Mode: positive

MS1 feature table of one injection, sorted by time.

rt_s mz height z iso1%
971 601.545 3.2e1 - -
971 566.896 2.5e1 - -
971 634.868 2.3e1 - -
971 458.466 2.0e1 - -
971 505.452 1.8e1 - -
971 603.558 6.7e1 - -
971 532.485 4.7e1 - -
971 319.300 2.6e1 - -
971 141.981 2.3e1 - -
971 100.012 1.4e1 - -
972 621.616 7.1e1 - -
972 649.633 5.5e1 - -
972 541.551 4.3e1 - -
972 615.559 4.1e1 - -
972 701.673 2.8e1 - -
972 441.310 2.2e1 - -
972 421.327 1.7e1 - -
972 243.886 1.6e1 - -
972 605.582 6.3e1 - -
972 654.593 3.7e1 - -
972 673.629 3.3e1 - -
972 573.513 2.7e1 - -
972 740.697 2.4e1 - -
972 102.088 2.3e1 - -
972 744.729 2.1e1 - -
972 355.279 1.7e1 - -
973 581.571 7.1e1 - -
973 537.509 4.4e1 - -
973 677.664 4.2e1 - -
973 645.603 3.8e1 - -
973 495.476 2.2e1 - -
973 756.731 2.0e1 - -
973 623.633 6.0e1 - -
973 614.566 5.7e1 - -
973 586.537 5.7e1 - -
973 577.548 5.5e1 - -
973 692.692 5.4e1 - -
973 672.644 5.0e1 - -
973 686.655 4.7e1 - -
973 670.627 4.5e1 - -
973 482.467 3.8e1 - -
973 525.511 3.7e1 - -
973 509.481 2.8e1 - -
973 760.768 2.2e1 - -
973 136.022 2.0e1 - -
974 569.572 5.6e1 - -
974 637.632 5.2e1 - -
974 496.482 5.0e1 - -
974 572.523 4.5e1 - -
974 802.778 1.9e1 - -
974 740.705 1.8e1 - -
974 546.498 6.8e1 - -
974 716.692 4.7e1 - -
974 362.926 3.5e1 - -
974 523.502 3.3e1 - -
974 514.520 3.0e1 - -
974 140.995 2.7e1 - -
974 531.463 2.4e1 - -
974 669.582 2.2e1 - -
974 731.713 2.1e1 - -
974 429.314 1.4e1 - -
975 678.675 6.9e1 - -
975 642.589 5.9e1 - -
975 656.615 4.6e1 - -
975 671.634 2.9e1 - -
975 658.625 6.4e1 - -
975 600.545 5.4e1 - -
975 556.567 5.2e1 - -
975 583.590 4.5e1 - -
975 707.734 1.4e1 - -
975 773.762 1.2e1 - -
976 567.554 7.4e1 - -
976 666.678 6.7e1 - -
976 628.576 6.0e1 - -
976 688.666 5.9e1 - -
976 623.626 5.4e1 - -
976 684.633 4.5e1 - -
976 508.490 4.5e1 - -
976 643.589 3.9e1 - -
976 691.690 3.4e1 - -
976 434.332 3.4e1 - -
976 579.570 7.4e1 - -
976 619.593 6.6e1 - -
976 498.498 5.2e1 1 43
976 673.642 3.6e1 - -
976 730.718 3.5e1 - -
976 530.851 1.5e1 - -
977 574.531 7.3e1 - -
977 512.511 6.4e1 1 40
977 718.704 3.8e1 - -
977 506.467 3.8e1 - -
977 561.519 3.7e1 - -
977 547.496 3.6e1 - -
977 492.450 3.1e1 - -
977 170.100 1.7e1 - -
977 685.449 1.6e1 - -
977 751.518 1.1e1 - -
977 595.598 7.0e1 - -
977 637.643 5.5e1 - -
977 542.553 5.1e1 - -
